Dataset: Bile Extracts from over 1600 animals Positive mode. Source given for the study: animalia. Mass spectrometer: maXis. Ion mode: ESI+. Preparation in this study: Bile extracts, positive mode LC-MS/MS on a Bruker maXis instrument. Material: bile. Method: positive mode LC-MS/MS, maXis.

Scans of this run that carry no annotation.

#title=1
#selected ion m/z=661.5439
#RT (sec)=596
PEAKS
139.038 7.09
200.945 5.25
226.939 5.80
267.154 4.70
295.167 4.35
317.158 4.15
319.185 6.49
333.155 4.20
440.192 6.79
495.257 14.93
495.276 16.59
551.330 5.29
590.517 7.84
591.507 4.85
658.487 4.94
658.525 5.94
659.536 29.93
661.539 100.00
$$$$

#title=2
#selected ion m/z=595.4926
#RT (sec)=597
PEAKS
135.003 7.26
158.963 6.95
162.128 5.06
200.951 10.42
226.949 10.24
252.872 7.38
253.166 4.15
260.153 4.21
268.953 4.33
283.267 4.39
311.213 14.09
311.284 4.69
312.336 5.55
315.199 5.73
315.236 5.61
593.445 5.98
593.492 11.16
595.493 100.00
$$$$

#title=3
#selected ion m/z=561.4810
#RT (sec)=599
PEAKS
134.998 15.64
156.992 4.95
158.969 6.07
218.898 4.68
226.957 13.85
233.090 4.42
238.190 5.67
249.155 6.99
499.262 4.62
558.496 8.64
559.459 33.84
559.515 69.34
561.480 100.00
$$$$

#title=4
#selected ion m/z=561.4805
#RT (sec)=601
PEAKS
95.051 3.85
116.995 4.49
135.001 4.49
158.962 4.89
218.907 4.94
225.113 4.31
226.940 4.43
267.157 4.49
558.500 6.38
559.282 3.91
559.336 7.24
559.392 8.74
559.511 57.91
561.481 100.00
$$$$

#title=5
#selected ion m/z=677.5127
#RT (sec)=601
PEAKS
134.999 13.71
158.968 8.61
200.950 50.93
253.096 10.50
253.138 100.00
254.145 20.20
270.978 16.33
335.180 7.95
336.926 20.64
363.216 8.09
377.267 8.17
391.276 6.85
419.249 7.15
674.554 8.61
675.436 10.72
675.525 30.86
675.557 28.37
675.643 7.22
$$$$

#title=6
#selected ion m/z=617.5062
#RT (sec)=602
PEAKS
149.963 3.68
200.948 4.52
218.921 3.63
253.146 4.19
290.179 4.00
291.188 5.73
317.205 7.26
359.253 10.43
360.256 7.50
361.258 8.75
363.285 6.98
539.987 4.61
540.014 7.50
549.491 3.68
575.459 3.72
614.552 4.84
615.499 25.98
617.506 100.00
$$$$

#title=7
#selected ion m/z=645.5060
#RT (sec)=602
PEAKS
226.951 6.32
264.267 9.38
305.172 15.22
321.218 6.45
327.235 6.18
331.185 14.75
331.227 5.77
333.201 100.00
334.207 28.81
351.222 5.50
360.252 10.60
361.259 9.17
365.208 8.29
545.447 5.57
577.438 5.77
577.484 13.51
643.454 7.47
643.517 34.03
$$$$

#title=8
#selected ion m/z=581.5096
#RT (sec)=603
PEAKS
137.132 4.46
158.950 6.51
226.953 5.75
243.936 4.99
447.361 4.81
578.553 4.46
579.405 5.34
579.492 13.44
579.653 3.93
581.507 100.00
$$$$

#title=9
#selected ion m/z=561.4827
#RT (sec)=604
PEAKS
162.051 3.33
200.950 3.63
218.919 4.22
224.080 2.66
225.109 2.70
232.923 2.63
233.116 2.78
298.028 2.70
558.495 2.81
559.323 3.00
559.478 25.56
559.515 25.81
561.487 100.00
$$$$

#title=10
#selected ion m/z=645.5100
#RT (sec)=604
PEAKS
158.967 6.47
164.028 4.78
165.045 4.32
251.133 5.75
305.173 8.27
321.240 4.47
331.184 8.73
333.130 8.99
333.205 100.00
334.162 5.60
334.204 30.00
335.207 7.60
359.255 5.96
360.258 4.47
361.267 24.91
362.268 6.01
363.271 6.47
643.523 43.19
$$$$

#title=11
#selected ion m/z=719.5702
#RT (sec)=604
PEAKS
158.963 13.45
184.073 10.88
226.954 18.21
244.974 7.98
267.153 6.12
333.209 7.65
349.167 5.96
362.922 8.22
405.240 6.04
421.294 6.04
491.349 9.59
649.457 9.67
649.509 21.52
650.441 5.96
651.504 7.25
716.562 18.29
717.556 27.56
719.571 100.00
$$$$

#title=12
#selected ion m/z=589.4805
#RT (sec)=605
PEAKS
125.021 1.81
135.003 1.81
158.969 2.26
161.016 2.18
217.106 1.89
218.934 1.91
249.077 4.63
249.146 100.00
250.112 2.61
250.147 13.60
277.179 2.37
316.899 2.24
486.406 1.86
586.430 2.29
587.404 2.18
587.509 12.99
589.481 22.30
$$$$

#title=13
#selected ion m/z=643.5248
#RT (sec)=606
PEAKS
305.162 4.60
319.220 14.75
331.223 5.01
333.142 10.55
333.202 76.22
334.203 15.11
359.270 6.06
361.270 59.13
362.271 12.94
363.284 6.47
411.339 19.57
411.369 18.26
412.357 6.43
577.473 5.80
601.495 5.61
640.559 5.43
641.490 13.66
643.524 100.00
$$$$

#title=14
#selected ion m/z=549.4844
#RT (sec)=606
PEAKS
153.092 11.99
176.075 11.65
179.114 12.67
183.058 14.55
185.122 11.65
218.918 12.16
270.984 13.18
298.348 13.35
481.259 11.47
546.449 12.16
547.382 21.57
547.464 28.42
549.484 100.00
$$$$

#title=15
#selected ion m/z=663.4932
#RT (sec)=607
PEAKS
158.963 1.68
211.098 1.85
226.935 2.57
226.951 2.51
253.136 23.84
267.121 1.71
311.290 1.95
325.209 1.74
377.254 1.68
433.348 3.91
597.496 2.38
621.430 2.44
660.474 1.82
660.575 1.81
661.428 2.65
661.499 8.84
661.577 2.50
663.494 100.00
$$$$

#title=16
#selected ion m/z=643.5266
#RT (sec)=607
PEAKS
200.952 6.00
319.214 8.47
331.196 5.38
333.203 100.00
334.192 7.66
359.262 7.57
361.270 54.74
362.275 10.97
363.280 6.99
411.354 32.89
412.362 10.44
413.348 6.36
601.495 6.32
640.524 5.47
640.580 6.00
641.482 12.19
641.541 9.23
643.530 74.51
$$$$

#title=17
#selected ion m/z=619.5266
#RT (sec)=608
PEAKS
121.103 6.68
319.214 8.29
331.963 7.84
335.257 5.91
361.258 16.83
362.277 14.39
363.285 35.40
393.989 6.23
475.999 8.67
477.986 9.12
495.942 5.98
540.010 14.59
558.023 24.80
577.470 6.30
616.565 6.88
617.392 11.05
617.510 87.79
619.518 100.00
$$$$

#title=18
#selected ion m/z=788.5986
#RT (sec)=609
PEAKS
184.070 34.64
185.078 3.87
226.954 6.33
244.983 2.51
418.249 19.07
419.249 3.21
513.414 3.65
521.154 2.15
664.493 2.56
720.414 6.28
720.610 100.00
721.464 3.50
721.599 35.57
722.496 2.85
722.622 14.58
723.569 4.28
786.586 3.77
786.623 3.48
$$$$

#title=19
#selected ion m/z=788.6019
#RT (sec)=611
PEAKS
158.966 4.68
184.075 38.55
185.076 3.14
226.949 7.46
244.985 5.16
315.001 3.44
360.242 3.81
418.163 3.99
418.249 27.42
419.257 4.47
513.431 3.41
514.443 3.32
720.462 4.77
720.525 17.49
720.613 100.00
721.470 4.59
721.609 49.07
722.604 10.69
$$$$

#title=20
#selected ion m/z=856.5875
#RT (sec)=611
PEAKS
158.966 8.56
200.961 3.16
226.945 11.27
277.197 3.12
310.931 4.64
378.912 3.50
418.252 12.15
720.414 5.78
720.498 12.15
720.613 100.00
721.450 4.56
721.610 58.40
722.533 7.21
722.617 11.47
853.562 6.33
853.626 4.56
854.582 5.70
854.660 7.01
$$$$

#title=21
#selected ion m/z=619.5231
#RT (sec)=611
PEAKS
245.918 7.21
333.231 10.71
334.244 8.12
335.234 16.10
335.262 10.78
361.273 18.33
363.288 17.21
413.992 6.79
415.969 6.44
475.999 10.64
477.994 6.37
539.976 14.42
540.013 39.33
557.999 8.96
617.363 7.21
617.425 17.08
617.498 48.14
619.526 100.00
$$$$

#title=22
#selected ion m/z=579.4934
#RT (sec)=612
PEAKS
98.102 4.30
132.104 4.49
135.006 5.57
184.890 5.19
240.139 4.49
252.268 6.32
264.271 5.06
513.421 6.45
576.494 13.10
577.257 4.36
577.365 9.05
577.497 11.07
579.493 100.00
$$$$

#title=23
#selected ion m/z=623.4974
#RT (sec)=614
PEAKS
119.082 20.82
158.962 58.14
200.957 23.64
216.922 100.00
218.920 24.39
226.952 69.99
343.224 30.97
343.259 86.87
344.269 24.77
475.987 31.15
477.989 47.09
540.007 99.09
557.966 20.82
558.010 27.95
620.533 48.21
621.394 21.20
621.513 59.10
623.506 69.78
$$$$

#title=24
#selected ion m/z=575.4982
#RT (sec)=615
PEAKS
113.061 6.02
135.007 11.19
195.050 5.25
200.943 7.79
205.192 5.94
216.921 8.95
413.401 6.17
437.206 5.17
533.461 5.71
573.480 11.88
573.510 14.43
573.562 6.48
575.494 100.00
$$$$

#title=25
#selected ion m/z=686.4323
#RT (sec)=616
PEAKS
225.043 16.35
226.951 9.05
239.092 13.02
317.180 20.71
319.172 12.07
355.071 13.18
359.023 33.72
360.022 10.87
429.082 10.64
617.408 11.03
617.515 56.17
618.505 25.47
619.482 12.38
619.529 16.75
683.488 10.71
683.550 28.09
684.599 9.45
686.440 100.00
$$$$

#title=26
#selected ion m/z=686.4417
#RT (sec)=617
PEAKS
158.964 15.39
225.046 13.88
226.954 24.04
239.076 23.23
239.101 20.92
317.162 18.20
355.076 13.88
359.028 18.00
360.014 21.92
401.266 18.60
402.267 16.69
429.099 17.39
617.512 96.43
618.512 40.33
619.516 16.20
683.517 15.69
683.584 13.27
686.445 100.00
$$$$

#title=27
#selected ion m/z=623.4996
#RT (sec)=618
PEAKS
158.965 27.29
200.952 25.69
216.919 50.00
226.955 100.00
287.925 21.30
343.262 51.21
351.952 20.24
393.961 30.81
455.997 20.42
475.984 27.45
477.986 54.41
540.008 74.45
557.965 23.42
558.018 29.05
620.523 25.00
621.444 26.05
621.522 27.45
623.494 41.72
$$$$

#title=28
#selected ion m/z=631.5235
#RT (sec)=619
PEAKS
111.086 5.63
126.012 4.29
158.913 4.29
158.965 36.50
202.104 4.16
226.953 100.00
275.140 6.06
291.192 11.76
294.947 5.33
317.205 19.35
318.212 5.45
369.345 4.16
375.302 4.53
460.385 5.15
563.487 6.56
629.515 11.94
629.568 11.45
631.526 61.18
$$$$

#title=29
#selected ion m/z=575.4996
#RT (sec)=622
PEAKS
132.989 4.21
167.071 3.87
176.067 3.87
200.949 9.55
226.948 6.76
233.169 4.61
234.938 4.09
256.909 5.29
305.225 3.87
323.221 4.83
370.910 3.87
371.170 4.49
572.510 4.83
573.406 3.81
573.477 10.29
573.533 7.90
575.496 100.00
$$$$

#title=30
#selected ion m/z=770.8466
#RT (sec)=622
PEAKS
135.005 6.04
146.975 3.84
158.966 10.44
226.951 100.00
228.955 3.58
294.933 10.13
327.125 3.02
336.930 3.49
362.921 12.50
430.907 7.93
466.170 3.84
634.577 3.32
643.510 5.35
704.612 3.71
705.639 3.49
767.511 4.05
767.588 4.87
768.609 6.51
$$$$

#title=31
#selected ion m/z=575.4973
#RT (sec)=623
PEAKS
105.070 3.73
134.998 3.29
135.058 3.68
162.115 3.53
191.100 3.44
216.917 3.48
296.187 3.92
572.499 3.63
573.437 5.47
573.483 10.69
573.527 6.53
575.498 100.00
$$$$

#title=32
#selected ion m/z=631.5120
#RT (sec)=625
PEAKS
123.043 4.55
153.054 4.17
158.962 18.76
219.055 4.94
226.951 100.00
258.902 3.84
289.128 4.39
291.192 15.03
293.171 5.98
294.933 7.13
317.196 12.18
318.199 3.73
430.903 4.17
563.454 4.39
628.527 4.06
629.459 6.03
629.530 15.64
629.585 6.52
$$$$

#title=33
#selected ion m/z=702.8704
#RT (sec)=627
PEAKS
121.016 3.44
134.999 2.56
158.931 4.13
158.961 22.88
184.075 24.55
185.076 5.05
226.951 100.00
227.953 7.08
233.072 3.28
294.927 9.08
361.247 3.08
362.897 3.31
362.928 6.82
417.261 7.77
699.514 3.18
700.510 3.31
700.546 3.54
701.308 3.18
$$$$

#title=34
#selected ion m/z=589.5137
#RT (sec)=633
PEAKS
135.002 4.89
158.965 6.13
247.013 4.57
252.955 7.96
265.105 5.48
265.136 4.50
303.234 8.74
315.094 4.50
323.195 4.44
586.534 6.00
587.327 4.37
587.456 24.13
587.548 100.00
589.516 75.34
$$$$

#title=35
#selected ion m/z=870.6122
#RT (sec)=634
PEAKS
158.939 7.03
158.964 10.34
226.949 47.68
227.956 8.05
244.009 11.52
270.964 7.42
418.247 8.05
733.571 6.87
734.489 13.81
734.541 24.30
734.630 100.00
735.539 13.18
735.647 65.33
736.522 8.92
736.648 18.47
806.582 7.97
868.610 8.45
868.692 16.65
$$$$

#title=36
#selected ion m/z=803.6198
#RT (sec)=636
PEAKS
146.981 17.64
184.073 100.00
185.067 9.45
200.943 12.56
226.953 50.29
270.981 9.96
312.041 6.41
329.232 6.35
413.257 12.50
418.256 25.83
533.464 6.79
623.509 10.66
724.577 17.90
734.627 65.53
735.547 11.29
735.609 27.29
736.633 10.22
801.577 6.35
$$$$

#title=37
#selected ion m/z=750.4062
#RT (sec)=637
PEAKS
135.002 4.46
158.961 3.32
216.916 3.25
226.955 6.28
616.554 4.03
617.455 4.11
617.562 3.58
678.615 3.30
693.346 3.56
709.193 3.87
709.261 6.88
709.381 100.00
710.390 38.16
711.379 48.27
712.345 7.38
712.394 8.91
747.533 5.16
747.584 4.90
$$$$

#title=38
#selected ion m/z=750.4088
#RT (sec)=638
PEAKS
134.999 3.61
216.918 3.66
226.953 5.85
270.981 3.36
616.573 3.88
617.562 4.12
694.355 4.00
695.340 3.68
709.212 5.95
709.376 100.00
710.381 48.07
711.197 3.29
711.241 3.66
711.381 50.29
712.384 10.07
713.373 5.61
748.547 3.14
750.410 3.34
$$$$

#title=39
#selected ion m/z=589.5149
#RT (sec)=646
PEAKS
154.068 5.09
158.965 10.40
184.906 4.82
216.918 5.37
228.941 5.79
338.970 5.30
518.507 5.37
586.452 5.02
587.463 10.89
587.544 100.00
$$$$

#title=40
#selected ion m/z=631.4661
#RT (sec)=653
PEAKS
158.964 35.13
171.010 5.38
215.060 3.42
226.892 5.61
226.953 56.25
233.076 100.00
234.079 9.66
250.123 4.01
258.166 3.19
289.172 3.74
295.061 3.78
346.275 3.78
362.920 4.79
599.502 3.56
628.622 3.10
629.419 3.83
629.541 19.14
631.466 70.51
$$$$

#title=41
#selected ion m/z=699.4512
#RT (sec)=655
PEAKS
107.965 3.34
154.986 4.68
158.963 26.90
184.075 4.31
226.950 100.00
233.078 45.24
234.081 9.72
281.146 4.58
294.942 5.77
362.937 6.74
631.282 3.76
631.467 77.98
632.376 9.08
632.470 26.17
633.492 6.87
633.536 4.68
697.519 3.76
697.565 5.18
$$$$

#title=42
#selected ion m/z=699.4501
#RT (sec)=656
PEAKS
135.000 6.25
158.963 33.72
184.070 11.32
203.147 5.13
226.891 5.87
226.953 100.00
233.068 32.23
253.130 5.69
294.944 13.98
362.930 19.42
425.002 5.26
631.271 6.93
631.355 6.74
631.467 80.42
632.392 19.18
632.470 39.65
633.428 6.25
633.476 13.85
$$$$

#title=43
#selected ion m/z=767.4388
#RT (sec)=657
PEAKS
146.993 4.79
158.961 13.23
226.948 100.00
227.928 4.57
233.068 16.81
243.936 4.05
270.966 4.14
294.928 4.27
362.930 6.94
430.912 8.11
631.461 43.31
632.465 18.80
633.464 8.62
727.483 7.89
728.486 6.55
763.616 3.49
764.581 6.46
765.587 5.65
$$$$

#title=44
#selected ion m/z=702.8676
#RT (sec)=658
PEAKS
139.030 1.95
158.965 22.55
184.049 2.50
184.077 10.70
226.952 100.00
227.956 7.42
233.074 4.92
249.112 1.95
294.934 7.20
319.216 3.06
321.236 3.06
362.864 4.67
362.929 9.09
430.895 2.58
430.922 3.28
631.470 4.70
632.480 8.42
700.669 2.47
$$$$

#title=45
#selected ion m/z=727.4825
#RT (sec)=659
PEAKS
146.978 7.03
226.959 16.65
249.205 7.73
262.251 8.37
298.270 7.50
337.099 20.75
417.252 7.18
542.492 10.26
660.531 6.71
660.599 7.97
662.530 9.71
662.601 34.01
663.564 15.08
663.613 9.31
685.442 49.73
686.432 18.24
725.574 7.18
727.485 100.00
$$$$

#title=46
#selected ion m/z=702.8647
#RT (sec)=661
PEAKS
158.917 2.37
158.962 24.98
184.074 11.40
200.947 2.12
226.882 3.56
226.905 4.52
226.950 100.00
227.961 3.47
228.952 2.28
233.072 4.63
294.936 6.84
295.953 1.79
298.016 2.26
321.233 3.42
362.921 8.86
430.904 4.45
631.465 8.52
632.472 8.75
$$$$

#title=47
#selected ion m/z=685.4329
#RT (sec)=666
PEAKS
135.007 12.43
155.138 5.64
158.965 11.36
210.020 5.89
226.953 18.07
243.946 5.73
247.079 6.05
315.184 5.80
317.164 7.12
317.209 22.00
318.203 6.62
393.872 5.48
619.528 28.78
685.434 100.00
$$$$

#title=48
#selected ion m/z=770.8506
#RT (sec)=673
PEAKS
107.051 2.34
158.962 15.45
184.072 1.94
226.951 100.00
227.951 4.63
228.964 2.55
294.939 8.02
298.036 1.92
312.040 1.94
362.835 2.85
362.878 4.26
362.928 10.78
430.877 2.74
430.914 7.71
503.039 1.94
703.542 2.24
767.645 2.20
768.656 6.17
$$$$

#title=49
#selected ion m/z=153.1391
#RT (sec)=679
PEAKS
96.080 13.89
98.085 3.19
111.089 5.88
123.106 3.33
153.140 100.00
$$$$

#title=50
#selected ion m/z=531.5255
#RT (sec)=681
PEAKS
158.966 18.16
171.039 5.56
226.960 11.49
227.958 7.26
325.214 5.11
329.236 5.34
335.314 4.97
528.561 7.49
531.524 100.00
$$$$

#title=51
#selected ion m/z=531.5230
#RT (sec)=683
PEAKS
134.974 3.46
134.996 2.94
158.968 13.64
226.953 3.07
242.039 3.51
327.222 4.03
529.383 3.59
531.521 100.00
$$$$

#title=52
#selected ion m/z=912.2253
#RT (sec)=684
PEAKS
158.966 36.33
164.920 6.40
226.899 10.65
226.951 100.00
239.099 10.13
294.943 6.33
299.047 7.00
300.046 6.40
301.197 6.85
336.933 6.26
355.060 6.56
359.039 7.07
361.007 8.56
430.892 12.14
706.634 13.55
779.603 5.66
909.730 7.07
912.216 52.78
$$$$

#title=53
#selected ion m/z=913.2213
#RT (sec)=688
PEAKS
146.978 8.85
158.963 60.89
164.920 8.37
200.954 11.72
226.952 75.83
294.948 7.59
299.065 10.63
357.069 7.38
361.029 7.54
362.926 8.69
409.201 10.16
509.194 8.27
551.255 13.35
575.493 14.39
707.638 7.64
911.096 14.76
911.216 100.00
913.226 74.61
$$$$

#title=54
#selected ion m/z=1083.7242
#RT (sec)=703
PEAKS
158.967 55.03
226.951 100.00
228.959 5.95
387.908 5.72
430.924 6.57
474.941 18.16
514.862 5.18
540.881 5.26
808.572 5.49
825.503 5.80
879.725 11.36
879.774 6.65
$$$$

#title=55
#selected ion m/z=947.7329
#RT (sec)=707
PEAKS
176.068 4.29
226.955 23.51
263.238 4.40
270.977 9.06
336.930 5.10
404.915 5.27
430.904 4.29
577.523 4.61
597.440 5.05
597.494 5.76
599.507 5.59
601.515 4.51
879.566 7.87
879.741 100.00
880.591 4.94
880.742 40.67
881.671 6.79
881.745 23.94
$$$$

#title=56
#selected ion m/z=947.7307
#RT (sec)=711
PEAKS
226.953 11.01
263.231 5.60
269.995 4.78
270.982 12.02
362.934 4.59
575.520 7.24
597.470 6.10
623.491 5.73
879.273 4.85
879.465 5.73
879.527 5.41
879.628 22.72
879.740 100.00
880.622 7.24
880.743 65.09
881.702 12.02
881.761 22.53
882.723 8.81
$$$$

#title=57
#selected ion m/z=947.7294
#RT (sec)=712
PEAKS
95.085 5.26
123.119 5.38
135.003 6.48
226.933 7.77
226.947 10.95
336.922 5.26
575.471 6.24
577.493 5.26
598.491 5.38
599.499 7.95
623.513 6.97
624.506 7.77
879.673 48.51
879.745 100.00
880.632 8.26
880.760 67.72
881.625 6.36
881.750 19.69
$$$$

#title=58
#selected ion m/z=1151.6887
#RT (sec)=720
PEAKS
158.963 20.65
226.884 3.20
226.950 100.00
227.962 5.75
228.961 5.03
294.943 21.77
295.954 2.98
379.913 3.70
430.925 2.98
474.949 9.24
812.673 3.83
879.725 7.88
880.639 3.75
881.731 4.30
1148.742 3.53
1149.753 3.92
$$$$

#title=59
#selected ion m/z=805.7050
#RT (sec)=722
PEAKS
146.979 13.85
158.959 9.09
184.076 49.29
226.951 19.25
270.983 5.82
279.216 8.67
365.020 5.90
413.258 5.90
549.384 9.87
549.464 100.00
550.449 29.05
551.476 6.11
623.492 10.02
624.509 6.68
733.644 5.61
748.495 5.75
803.719 6.04
805.710 27.34
$$$$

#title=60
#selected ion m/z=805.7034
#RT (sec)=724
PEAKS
146.981 11.32
158.964 11.57
184.071 70.26
185.066 8.72
226.954 47.73
270.970 7.33
413.266 12.38
414.264 7.73
549.378 9.20
549.460 100.00
550.359 10.75
550.475 36.72
551.460 12.38
602.498 7.09
623.490 9.61
624.502 7.90
672.601 8.80
805.697 26.46
$$$$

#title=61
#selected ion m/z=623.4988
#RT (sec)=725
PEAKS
158.962 31.73
200.954 25.10
216.925 32.66
225.104 41.57
226.949 31.87
233.078 15.54
245.943 13.81
340.360 23.37
413.974 18.86
455.979 13.68
456.973 14.74
477.990 27.75
539.958 20.72
540.002 61.22
621.410 18.46
621.797 15.93
621.975 100.00
623.499 88.71
$$$$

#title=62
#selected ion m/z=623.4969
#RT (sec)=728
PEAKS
158.965 42.35
200.931 24.41
200.951 47.94
216.922 56.47
218.925 21.92
225.110 87.50
226.113 21.92
226.955 46.03
311.287 20.89
331.953 23.10
393.967 27.79
413.972 25.59
475.993 27.95
477.981 39.72
540.010 100.00
557.970 28.54
558.012 40.89
623.497 67.20
$$$$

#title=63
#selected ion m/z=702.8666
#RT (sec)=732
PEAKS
125.005 1.06
158.964 18.92
184.072 36.82
185.072 2.06
200.948 1.89
226.952 100.00
227.953 3.25
228.952 2.23
294.938 5.52
362.923 9.29
430.913 7.00
$$$$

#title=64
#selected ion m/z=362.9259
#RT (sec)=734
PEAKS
158.965 100.00
168.982 3.86
226.951 53.03
$$$$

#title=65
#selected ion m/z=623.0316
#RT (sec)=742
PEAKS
204.976 6.74
245.935 7.31
289.939 6.96
290.926 8.57
329.958 8.45
331.953 11.41
351.957 9.59
393.967 23.34
413.976 14.87
415.937 7.20
415.972 22.91
455.986 16.55
475.983 23.00
477.988 43.84
540.004 100.00
541.004 9.35
558.013 28.93
623.032 83.04
$$$$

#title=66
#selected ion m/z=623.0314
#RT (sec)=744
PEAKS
287.947 6.01
289.943 8.75
291.935 7.68
331.951 13.71
351.965 9.93
353.951 6.07
393.965 18.13
413.978 14.36
415.969 22.90
455.993 16.77
475.995 23.11
477.985 42.34
478.978 6.05
540.005 100.00
541.016 13.94
558.013 24.02
559.015 5.95
623.035 98.57
$$$$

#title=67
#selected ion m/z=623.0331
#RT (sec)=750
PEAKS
287.949 5.60
289.939 7.65
290.925 5.85
331.951 10.69
351.962 7.97
391.966 5.40
393.970 23.81
413.980 12.39
415.972 13.52
455.989 18.35
457.978 5.90
475.994 17.17
477.990 46.16
478.989 6.70
540.007 100.00
541.012 9.74
558.015 30.97
623.033 94.70
$$$$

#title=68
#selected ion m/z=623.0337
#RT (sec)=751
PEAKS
269.938 5.63
287.947 5.63
289.943 8.58
290.926 5.73
331.950 12.26
351.961 9.26
353.956 5.94
393.971 22.62
413.977 16.65
415.972 13.14
455.988 20.83
457.983 6.46
475.993 22.38
477.990 35.58
540.007 100.00
541.012 12.13
558.014 28.43
623.032 83.71
$$$$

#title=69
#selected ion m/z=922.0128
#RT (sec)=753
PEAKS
175.984 5.06
184.071 8.07
283.036 4.99
301.137 25.85
321.080 5.20
622.004 6.74
622.047 5.06
736.747 5.69
922.014 100.00
$$$$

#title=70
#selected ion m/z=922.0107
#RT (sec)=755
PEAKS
301.144 31.18
302.122 5.55
302.152 9.37
370.915 5.55
394.922 5.64
516.281 5.64
575.827 6.71
622.032 12.10
629.902 6.47
631.729 7.38
644.002 7.38
922.007 100.00
$$$$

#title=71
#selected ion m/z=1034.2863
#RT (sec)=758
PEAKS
189.020 3.87
301.049 3.52
301.141 10.14
302.141 3.47
413.266 100.00
414.273 25.59
415.282 5.96
622.030 4.27
643.943 4.41
644.009 8.81
689.140 3.20
774.864 3.20
794.419 3.65
$$$$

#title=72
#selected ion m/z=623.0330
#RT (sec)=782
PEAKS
269.936 5.15
289.945 5.74
290.927 5.34
331.951 12.13
351.957 11.84
373.965 5.60
393.971 22.72
395.969 5.64
413.977 12.91
415.971 12.57
455.988 18.32
457.985 6.44
475.994 22.92
477.990 42.72
540.006 100.00
541.006 11.08
558.017 31.25
623.032 88.75
$$$$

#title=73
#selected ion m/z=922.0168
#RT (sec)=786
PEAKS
301.075 4.77
301.142 14.38
303.170 2.97
643.994 3.43
677.917 4.18
677.976 3.13
789.978 4.85
922.011 100.00
$$$$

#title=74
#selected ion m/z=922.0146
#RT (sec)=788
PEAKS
233.081 3.80
301.095 6.67
301.140 10.09
302.132 4.12
643.818 4.28
644.006 3.63
789.996 8.62
922.016 100.00
$$$$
